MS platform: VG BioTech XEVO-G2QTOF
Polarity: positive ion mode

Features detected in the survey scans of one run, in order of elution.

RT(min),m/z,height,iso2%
10.44,163.038,3.8e2,-
10.45,130.049,3.4e2,-
10.45,255.214,4.6e2,-
10.46,301.219,5.3e2,-
10.46,186.981,3.4e2,-
10.46,223.988,4.3e2,-
10.47,173.132,5.6e2,-
10.48,163.039,3.4e2,-
10.48,186.982,3.7e2,-
10.48,283.263,6.6e2,-
10.48,255.209,4.7e2,-
10.49,91.504,4.5e2,-
10.50,301.221,3.6e2,-
10.50,283.270,5.1e2,-
10.51,184.988,6.5e2,-
10.51,283.263,8.7e2,-
10.51,112.519,4.5e2,-
10.51,141.985,3.8e2,-
10.52,313.274,3.4e2,-
10.53,111.524,4.9e2,-
10.54,186.982,4.4e2,-
10.54,267.271,3.4e2,-
10.55,223.989,6.0e2,-
10.56,283.263,7.6e2,-
10.57,283.267,7.0e2,-
10.58,113.017,4.0e2,-
10.58,284.909,3.4e2,-
10.59,163.039,4.1e2,-
10.60,782.572,3.8e2,-
10.62,186.981,4.1e2,-
10.62,283.264,6.9e2,-
10.62,782.585,3.5e2,-
10.64,267.269,3.4e2,-
10.64,190.957,3.6e2,-
10.64,782.571,3.4e2,-
10.64,283.259,4.1e2,-
10.65,283.266,7.1e2,-
10.65,223.988,5.8e2,-
10.65,90.505,6.9e2,-
10.67,90.507,6.9e2,-
10.67,223.990,4.8e2,-
10.70,112.519,6.4e2,-
10.70,91.505,3.6e2,-
10.71,283.263,7.3e2,-
10.72,111.521,8.0e2,-
10.72,131.534,4.1e2,-
10.73,141.983,4.9e2,-
10.73,782.563,4.3e2,-
10.73,91.500,3.4e2,-
10.73,113.017,5.1e2,-
10.74,186.981,4.6e2,-
10.75,139.988,9.4e2,-
10.75,283.259,4.2e2,-
10.75,284.905,3.5e2,-
10.76,140.997,3.4e2,-
10.76,90.508,5.8e2,-
10.77,283.267,4.7e2,-
10.77,139.989,6.5e2,-
10.80,281.250,3.5e2,-
10.81,267.267,9.6e2,-
10.82,782.558,6.5e2,-
10.82,607.251,4.0e2,-
10.82,607.261,5.3e2,-
10.82,281.247,4.6e2,-
10.83,782.573,8.7e2,-
10.83,607.285,8.2e2,-
10.84,268.273,4.4e2,-
10.85,265.252,4.7e2,-
10.85,149.024,3.4e2,-
10.85,780.557,4.4e2,-
10.85,607.267,4.2e2,-
10.86,280.263,5.0e2,-
10.86,153.127,4.2e2,-
10.86,783.586,7.8e2,-
10.86,101.074,3.6e2,-
10.86,297.242,5.7e2,-
10.86,279.235,3.6e2,-
10.86,268.267,7.6e2,-
10.86,674.430,3.6e2,-
10.87,223.988,4.3e2,-
10.87,570.603,8.2e2,-
10.87,780.568,4.8e2,-
10.87,635.417,3.8e2,-
10.87,780.542,3.4e2,-
10.87,297.246,5.2e2,-
10.87,171.149,5.0e2,-
10.87,571.595,4.1e2,-
10.87,570.454,3.6e2,-
10.87,570.583,3.6e2,-
10.87,503.334,4.8e2,-
10.87,591.386,4.5e2,-
10.88,780.557,5.6e2,-
10.88,181.124,5.8e2,-
10.88,109.101,3.6e2,-
10.88,249.258,6.0e2,-
10.88,714.475,4.9e2,-
10.88,153.129,4.8e2,-
10.88,782.593,7.3e2,-
10.88,265.251,5.2e2,-
10.89,255.231,6.9e2,-
10.89,783.556,5.6e2,-
10.89,297.236,4.5e2,-
10.89,279.233,4.3e2,-
10.89,171.150,6.4e2,-
10.89,224.165,4.0e2,-
10.89,354.412,3.8e2,-
10.89,411.219,3.5e2,-
10.89,111.521,3.5e2,-
10.89,723.463,3.4e2,-
10.89,284.269,7.7e2,-
10.89,438.382,5.2e2,-
10.89,509.407,4.4e2,-
10.89,466.413,4.2e2,-
10.89,674.439,5.0e2,-
10.90,422.387,4.1e2,-
10.90,445.123,4.0e2,-
10.90,85.075,7.2e2,-
10.90,570.454,3.6e2,-
10.90,255.238,5.0e2,-
10.90,142.123,3.5e2,-
10.90,284.265,8.0e2,-
10.90,153.131,6.1e2,-
10.90,465.380,5.1e2,-
10.90,378.332,4.2e2,-
10.90,526.430,4.1e2,-
10.90,465.366,4.0e2,-
10.90,223.991,3.7e2,-
10.91,421.355,6.7e2,-
10.91,783.578,6.4e2,-
10.91,482.407,6.2e2,-
10.91,227.201,3.6e2,-
10.93,249.259,9.4e2,-
10.93,333.300,6.6e2,-
10.93,421.349,5.7e2,-
10.93,279.092,3.6e2,-
10.93,110.020,4.3e2,-
10.93,459.311,8.4e2,-
10.93,255.232,6.7e2,-
10.93,279.231,6.4e2,-
10.93,289.182,4.0e2,-
10.93,617.407,7.7e2,-
10.93,112.018,5.9e2,-
10.93,591.384,4.8e2,-
10.93,599.617,4.6e2,-
10.93,315.193,4.4e2,-
10.94,352.318,5.7e2,-
10.94,255.238,4.7e2,-
10.94,438.376,5.0e2,-
10.94,399.258,3.9e2,-
10.94,249.257,7.0e2,-
10.94,635.406,5.7e2,-
10.94,371.253,3.8e2,-
10.94,627.660,9.7e2,-
10.94,591.392,6.4e2,-
10.94,618.433,5.4e2,-
10.94,658.513,4.3e2,-
10.94,633.414,9.4e2,-
10.94,679.443,4.0e2,-
10.94,163.112,3.9e2,-
10.94,233.154,3.4e2,-
10.94,600.410,7.7e2,-
10.94,167.107,5.8e2,-
10.94,153.128,5.6e2,-
10.94,614.488,4.6e2,-
10.94,391.289,3.6e2,-
10.94,373.256,3.5e2,-
10.94,365.244,3.4e2,-
10.95,317.213,7.9e2,-
10.95,547.362,7.2e2,-
10.95,297.243,6.4e2,-
10.95,662.417,3.8e2,-
10.95,621.275,3.9e2,-
10.95,633.430,5.8e2,-
10.95,459.318,5.0e2,-
10.95,503.342,6.7e2,-
10.95,618.415,4.6e2,-
10.95,466.410,3.5e2,-
10.95,265.254,3.4e2,-
10.96,352.323,5.5e2,-
10.96,435.291,3.8e2,-
10.96,355.070,3.7e2,-
10.96,504.341,3.7e2,-
10.96,783.588,3.6e2,-
10.96,421.353,6.5e2,-
10.96,570.461,4.8e2,-
10.96,382.247,4.4e2,-
10.96,338.345,4.1e2,-
10.96,316.205,4.0e2,-
10.97,438.379,5.4e2,-
10.97,503.331,9.2e2,-
10.97,355.074,4.1e2,-
10.97,598.640,3.8e2,-
10.97,482.407,8.3e2,-
10.97,415.282,7.5e2,-
10.97,599.416,7.0e2,-
10.97,371.255,5.9e2,-
10.97,616.411,5.9e2,-
10.98,279.232,7.2e2,-
10.98,607.295,7.0e2,-
10.98,249.258,4.7e2,-
